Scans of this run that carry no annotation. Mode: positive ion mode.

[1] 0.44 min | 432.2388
{"mz_array": [86.0965, 126.0233, 128.0672, 132.1005, 137.0470, 142.0547, 153.0224, 158.0500, 159.1187, 170.0134, 170.0483, 171.0331, 174.0393, 178.0764, 188.0214, 188.0596, 189.0443, 206.0359, 206.0697, 207.0536, 207.0772, 224.0809, 242.0914, 252.1175, 256.1215, 284.1227, 301.1002, 301.1443, 302.1388, 303.1290, 319.1544, 320.1548, 321.1594, 337.1655, 338.1678, 339.1648],
 "intensity_array": [3, 3, 3, 4, 11, 7, 5, 4, 3, 11, 31, 4, 3, 5, 8, 28, 10, 4, 26, 7, 4, 25, 4, 3, 3, 3, 5, 40, 7, 5, 100, 16, 6, 50, 6, 3]}

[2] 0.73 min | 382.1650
{"mz_array": [84.9598, 138.0229, 156.0330, 174.0442, 184.0283, 185.0314, 192.0571, 202.0389, 203.0426, 220.0500, 221.0558, 255.1022, 283.0971, 284.0972, 301.1086],
 "intensity_array": [9, 6, 10, 5, 95, 7, 3, 100, 7, 31, 2, 2, 15, 2, 5]}

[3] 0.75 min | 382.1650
{"mz_array": [84.9582, 100.0766, 136.0751, 138.0231, 140.0679, 151.0611, 156.0333, 166.0600, 174.0435, 184.0281, 185.0303, 192.0581, 202.0390, 203.0417, 220.0487, 221.0517, 255.1013, 283.0962, 301.1063],
 "intensity_array": [5, 3, 3, 4, 3, 3, 15, 3, 5, 98, 5, 4, 100, 8, 31, 3, 4, 22, 7]}

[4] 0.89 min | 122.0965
{"mz_array": [77.0386, 78.0423, 79.0545, 80.0578, 95.0488, 102.0459, 103.0540, 104.0573, 105.0446, 105.0699, 106.0734],
 "intensity_array": [51, 4, 32, 3, 22, 3, 63, 10, 18, 100, 12]}

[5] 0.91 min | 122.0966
{"mz_array": [77.0388, 78.0435, 79.0546, 80.0573, 95.0497, 102.0462, 103.0542, 104.0579, 105.0453, 105.0699, 106.0731],
 "intensity_array": [38, 2, 36, 3, 13, 3, 64, 11, 16, 100, 12]}

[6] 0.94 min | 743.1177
{"mz_array": [105.0692, 122.0963, 540.0082, 622.0292, 623.0335, 644.0070],
 "intensity_array": [16, 15, 3, 100, 13, 4]}

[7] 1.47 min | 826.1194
{"mz_array": [146.0603, 188.0712, 189.0737, 205.0970, 622.0270, 623.0310],
 "intensity_array": [3, 41, 3, 17, 100, 19]}

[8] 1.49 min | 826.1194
{"mz_array": [146.0621, 188.0697, 189.0727, 205.0971, 227.0797, 249.0614, 622.0288, 623.0305],
 "intensity_array": [3, 38, 5, 16, 2, 2, 100, 15]}

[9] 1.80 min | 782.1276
{"mz_array": [144.0808, 145.0845, 161.1068, 162.1125, 622.0269, 623.0302],
 "intensity_array": [100, 12, 21, 2, 19, 2]}

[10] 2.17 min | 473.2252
{"mz_array": [116.0709, 128.0714, 145.0427, 195.0775, 196.0834, 223.0717, 224.0755, 232.1447, 241.0818, 294.1421, 322.1415],
 "intensity_array": [21, 4, 3, 45, 8, 100, 8, 4, 5, 11, 12]}

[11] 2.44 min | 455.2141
{"mz_array": [70.0661, 84.0805, 116.0705, 120.0457, 122.0618, 133.0761, 166.0508, 179.0800, 195.0764, 196.0800, 213.0885, 223.0719, 224.0754, 294.1443, 322.1407],
 "intensity_array": [2, 3, 15, 2, 2, 3, 4, 2, 86, 9, 3, 100, 14, 9, 8]}

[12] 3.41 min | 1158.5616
{"mz_array": [214.1195, 313.1877, 315.1296, 344.1469, 414.1952, 428.2159, 443.2130, 458.1927, 503.2455, 527.2824, 529.2624, 539.2494, 540.2344, 557.2567, 558.2606, 602.3115, 614.2782, 628.3309, 639.2962, 656.3250, 657.3283, 713.3446, 714.3481, 770.3669, 871.3865, 882.3833, 899.4089, 900.4130, 953.4294, 970.4505, 971.4460, 972.4525, 1083.5269, 1084.5269, 1085.5221, 1158.5648],
 "intensity_array": [11, 8, 5, 13, 4, 14, 5, 7, 7, 4, 4, 6, 5, 29, 7, 12, 5, 4, 6, 32, 8, 12, 4, 4, 4, 5, 22, 9, 4, 25, 15, 4, 26, 16, 7, 100]}

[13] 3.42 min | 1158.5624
{"mz_array": [186.1249, 214.1177, 313.1887, 315.1291, 343.1627, 344.1456, 428.2144, 458.1912, 503.2534, 527.2827, 529.2577, 539.2485, 557.2563, 558.2587, 602.3170, 603.3223, 614.2773, 639.2929, 656.3248, 657.3242, 658.2816, 685.3458, 686.2949, 713.3444, 714.3453, 753.3394, 770.3694, 771.3604, 899.4153, 900.4103, 970.4510, 971.4508, 1083.5303, 1084.5254, 1085.5304, 1158.5616],
 "intensity_array": [5, 14, 7, 7, 7, 12, 18, 14, 7, 5, 7, 5, 30, 6, 11, 5, 6, 8, 34, 12, 5, 5, 5, 9, 6, 5, 5, 5, 21, 11, 24, 8, 25, 15, 6, 100]}

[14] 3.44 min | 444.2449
{"mz_array": [70.0656, 72.0806, 86.0967, 110.0728, 113.1076, 118.0881, 120.0816, 129.1014, 130.0467, 132.0999, 136.0731, 146.1171, 150.0925, 171.1136, 173.0862, 184.0907, 185.0972, 185.1646, 186.1212, 187.0995, 188.1098, 197.1272, 201.1139, 202.1217, 215.1403, 216.1375, 217.1405, 229.1550, 230.1580, 233.1476, 258.1111, 301.1454, 342.1633, 357.1666, 401.2350, 402.2385],
 "intensity_array": [4, 5, 19, 4, 5, 5, 12, 7, 3, 4, 3, 3, 4, 4, 5, 64, 23, 5, 5, 4, 8, 6, 6, 15, 9, 100, 13, 21, 7, 4, 4, 4, 16, 4, 32, 6]}

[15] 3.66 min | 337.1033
{"mz_array": [120.0781, 124.0762, 136.0768, 158.9320, 164.0699, 165.0731, 181.0490, 182.0813, 235.0689, 240.1445, 265.0395, 277.1005, 337.1025],
 "intensity_array": [7, 6, 14, 4, 100, 7, 12, 15, 5, 4, 4, 4, 7]}

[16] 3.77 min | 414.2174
{"mz_array": [86.0997, 110.0729, 120.0808, 121.0834, 129.1017, 148.0061, 159.0932, 166.0870, 175.1272, 180.1045, 182.0495, 212.1036, 219.1520, 245.0721, 262.0727, 271.1786, 280.0855, 290.1485, 301.0950, 313.1613, 357.0988, 375.2324],
 "intensity_array": [6, 9, 100, 14, 15, 6, 7, 6, 5, 9, 8, 7, 11, 8, 6, 6, 11, 7, 5, 7, 6, 8]}

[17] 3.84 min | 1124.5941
{"mz_array": [211.1446, 214.1191, 215.1391, 216.1434, 388.1472, 424.2523, 425.2776, 426.2797, 469.2072, 487.2177, 524.3411, 529.2620, 567.2081, 584.2316, 601.2579, 602.2590, 638.3853, 639.3967, 655.3037, 665.2876, 666.2763, 667.2717, 672.3291, 682.3148, 683.2997, 684.3003, 685.3138, 700.3257, 701.3278, 702.3383, 797.3745, 893.4458, 910.4640, 911.4630, 912.4783, 1124.5925],
 "intensity_array": [7, 8, 66, 9, 7, 7, 54, 14, 5, 8, 11, 5, 5, 13, 11, 4, 7, 4, 7, 9, 11, 5, 8, 10, 64, 22, 4, 95, 34, 6, 6, 8, 41, 19, 4, 100]}

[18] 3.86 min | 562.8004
{"mz_array": [70.0654, 86.0920, 120.0794, 136.0736, 136.9205, 151.0394, 169.0961, 172.0726, 172.9440, 179.0722, 181.0526, 183.1492, 197.1332, 201.1243, 211.1467, 213.0885, 214.1212, 215.1394, 216.1432, 217.0800, 229.1220, 235.1248, 237.1327, 241.0932, 259.1052, 311.1760, 313.2129, 370.1381, 371.1223, 371.2220, 407.1632, 412.1817, 485.1547, 487.2066, 503.1564, 529.2556],
 "intensity_array": [16, 4, 12, 4, 4, 18, 4, 6, 4, 4, 4, 8, 4, 4, 5, 5, 7, 100, 11, 9, 7, 4, 5, 7, 5, 5, 7, 6, 4, 4, 4, 5, 8, 4, 9, 4]}

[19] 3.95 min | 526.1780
{"mz_array": [86.0963, 120.0815, 129.1011, 159.0856, 166.0863, 187.1389, 207.1123, 216.1006, 229.1563, 232.9632, 267.1488, 345.1976, 351.1620, 369.1723, 387.1850, 388.1906, 405.1952, 423.1998, 443.1330, 467.1380, 485.1507, 486.1557, 487.1537, 489.1628, 503.1636, 504.1674, 505.1637, 507.1476, 521.1837, 522.1808],
 "intensity_array": [4, 18, 2, 2, 2, 2, 4, 3, 2, 2, 7, 2, 4, 7, 9, 3, 7, 4, 2, 2, 49, 26, 4, 3, 100, 27, 7, 2, 4, 2]}

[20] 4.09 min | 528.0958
{"mz_array": [230.0851, 248.0954, 255.0664, 266.1078, 274.0382, 277.0472, 278.0499, 283.0442, 293.0129, 295.0573, 311.0224, 329.0308],
 "intensity_array": [4, 4, 8, 3, 12, 100, 13, 7, 3, 2, 2, 3]}

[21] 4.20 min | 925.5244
{"mz_array": [120.0822, 159.0899, 180.1056, 186.1236, 285.1570, 307.0569, 325.0703, 355.1777, 372.2025, 471.2384, 528.2861, 554.3299, 644.0302, 657.3704, 713.3640, 790.0027, 897.5305, 907.5158, 908.5106, 909.4987, 921.8898, 922.0079, 923.0126, 924.0085, 925.5284],
 "intensity_array": [3, 4, 4, 3, 3, 17, 3, 3, 2, 2, 3, 3, 2, 2, 3, 7, 4, 7, 4, 4, 3, 100, 29, 5, 69]}

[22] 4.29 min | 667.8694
{"mz_array": [70.0660, 72.0791, 144.0782, 148.0790, 169.1341, 170.1378, 172.0760, 183.1512, 197.1316, 211.1449, 214.0834, 215.1410, 229.1552, 230.1557, 241.0935, 298.1445, 343.1655, 370.1334, 371.1223, 385.1837, 407.2650, 443.2055, 470.1431, 470.1902, 496.1891, 539.2056, 584.2343, 601.2617, 622.0283, 665.2883],
 "intensity_array": [10, 4, 4, 4, 9, 4, 5, 11, 8, 10, 5, 4, 100, 18, 6, 4, 8, 5, 5, 4, 7, 5, 4, 4, 4, 4, 6, 4, 16, 5]}

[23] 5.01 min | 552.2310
{"mz_array": [120.0813, 135.1170, 136.9224, 147.1155, 149.1328, 201.1622, 215.1789, 229.1942, 243.2100, 301.1468, 337.1734, 393.2101, 394.2081, 395.2273, 396.2310, 397.2299, 411.2148, 412.2273, 413.2367, 414.2406, 415.2384, 429.2333, 431.2465, 432.2504, 491.1762, 493.1932, 494.1959, 495.1914, 509.1891, 510.1909, 511.2044, 512.2056, 513.2087, 527.2026, 528.1957, 529.2169],
 "intensity_array": [3, 4, 5, 4, 6, 4, 6, 3, 4, 4, 3, 13, 4, 94, 30, 3, 11, 5, 99, 36, 8, 4, 43, 7, 4, 100, 29, 8, 3, 3, 59, 17, 6, 3, 3, 3]}

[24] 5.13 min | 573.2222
{"mz_array": [166.0859, 167.0892, 180.1040, 283.0610, 284.0659, 291.1706, 430.1274, 448.0872, 448.1386, 449.1447, 450.1461],
 "intensity_array": [17, 6, 3, 18, 3, 3, 3, 4, 100, 35, 4]}

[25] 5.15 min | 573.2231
{"mz_array": [164.9204, 166.0874, 167.0913, 180.1063, 283.0609, 284.0612, 291.1718, 355.2624, 431.1454, 448.1397, 449.1454, 450.1473, 493.2025],
 "intensity_array": [4, 23, 3, 3, 16, 4, 3, 3, 2, 100, 29, 7, 4]}

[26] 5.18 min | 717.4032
{"mz_array": [85.0295, 91.0380, 145.0486, 163.0597, 195.1374, 215.1839, 321.2620, 339.2711, 357.2792, 358.2843],
 "intensity_array": [5, 5, 25, 31, 7, 7, 5, 8, 100, 25]}

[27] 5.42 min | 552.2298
{"mz_array": [79.0558, 107.0861, 121.0999, 135.1161, 147.1165, 175.1485, 189.1644, 243.1376, 301.1456, 335.2325, 353.2541, 357.2718, 371.0778, 395.2270, 396.2281, 411.2206, 413.2354, 414.2395, 415.2409, 431.2475, 432.2489, 449.2535, 475.1795, 493.1930, 494.1977, 495.1984, 497.1907, 511.2035, 512.2082, 513.2040, 529.2149, 530.2184, 531.2128, 532.2138, 547.2241, 548.2228],
 "intensity_array": [3, 4, 4, 4, 6, 5, 4, 5, 4, 4, 3, 8, 4, 90, 28, 4, 96, 21, 4, 40, 14, 6, 4, 82, 27, 6, 5, 100, 23, 16, 81, 24, 12, 4, 23, 8]}

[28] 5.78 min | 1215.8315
{"mz_array": [435.2498, 805.5269, 819.5065, 820.5157, 821.5230, 822.5273, 823.5388, 824.5427, 825.5392, 826.5464, 827.5401],
 "intensity_array": [4, 2, 8, 8, 75, 38, 100, 43, 13, 4, 3]}

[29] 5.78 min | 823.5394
{"mz_array": [357.2776, 413.2637, 414.2598, 416.2869, 417.2393, 429.2356, 430.2417, 431.2459, 432.2508, 433.2526, 435.2498, 436.2564, 437.2103, 438.2535, 447.2397, 448.2315, 449.2635, 450.2630, 465.2520, 466.2522, 467.2571, 624.3674, 624.8740, 625.3200, 625.3798, 625.8687, 787.5103, 791.5231, 803.5043, 805.5331, 806.5231, 807.5202, 819.5017, 820.5255, 821.5245, 823.5377],
 "intensity_array": [4, 15, 4, 4, 5, 31, 6, 22, 6, 5, 33, 9, 5, 3, 8, 4, 11, 10, 20, 9, 8, 8, 7, 4, 12, 11, 3, 6, 4, 12, 9, 5, 5, 9, 100, 78]}

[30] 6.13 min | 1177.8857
{"mz_array": [339.2688, 340.2725, 357.2798, 358.2829, 359.2857, 375.2899, 376.2934, 393.3002, 767.5829, 768.5858, 785.5925, 786.5963, 787.5999],
 "intensity_array": [8, 2, 100, 37, 5, 26, 7, 3, 4, 2, 21, 12, 3]}

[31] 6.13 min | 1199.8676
{"mz_array": [413.2668, 415.2827, 416.2862, 417.2894, 433.2934, 434.2968, 807.5743, 808.5777, 809.5809],
 "intensity_array": [3, 100, 26, 4, 13, 3, 19, 10, 3]}

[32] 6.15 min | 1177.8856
{"mz_array": [339.2693, 357.2797, 358.2828, 359.2857, 373.2745, 375.2903, 376.2932, 767.5826, 785.5927, 786.5963],
 "intensity_array": [6, 100, 25, 3, 2, 16, 4, 2, 10, 6]}

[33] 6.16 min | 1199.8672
{"mz_array": [413.2669, 414.2711, 415.2825, 416.2855, 417.2899, 433.2931, 434.2973, 807.5753, 808.5776, 809.5812],
 "intensity_array": [40, 12, 100, 26, 4, 14, 4, 15, 9, 3]}

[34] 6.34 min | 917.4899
{"mz_array": [917.4867],
 "intensity_array": [100]}

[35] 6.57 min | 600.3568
{"mz_array": [309.1511, 498.3588, 559.3304, 560.3309, 577.3405, 578.3464, 579.3468, 581.3309, 595.3500, 596.3503],
 "intensity_array": [3, 4, 29, 11, 100, 40, 8, 5, 42, 12]}

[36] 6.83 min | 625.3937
{"mz_array": [393.9727, 413.9755, 455.9904, 475.9950, 477.9899, 540.0068, 541.0059, 558.0154, 622.0285, 623.0305, 625.3919],
 "intensity_array": [3, 3, 4, 3, 6, 14, 3, 4, 100, 25, 22]}

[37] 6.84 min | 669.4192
{"mz_array": [468.1174, 622.0198, 669.4203],
 "intensity_array": [5, 9, 100]}

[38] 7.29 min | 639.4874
{"mz_array": [283.2632, 321.2114, 322.2136, 339.2209, 340.2255, 341.2248, 357.2319, 358.2345, 359.2325, 375.2417, 376.2442, 639.4879],
 "intensity_array": [2, 21, 4, 88, 20, 4, 100, 22, 3, 41, 8, 29]}

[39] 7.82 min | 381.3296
{"mz_array": [111.0384, 127.0340, 129.0460, 131.0264, 145.0438, 363.3192, 364.3241, 365.3046, 381.3289],
 "intensity_array": [6, 7, 23, 4, 23, 28, 5, 6, 100]}

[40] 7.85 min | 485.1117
{"mz_array": [485.1126],
 "intensity_array": [100]}

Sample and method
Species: Acinonyx jubatus
Acquired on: maXis
Run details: extract: 50% methanol; method: C18 UHPLC, maXis Q-TOF, positive mode; material: feces; treatment: beef-only diet
Dataset: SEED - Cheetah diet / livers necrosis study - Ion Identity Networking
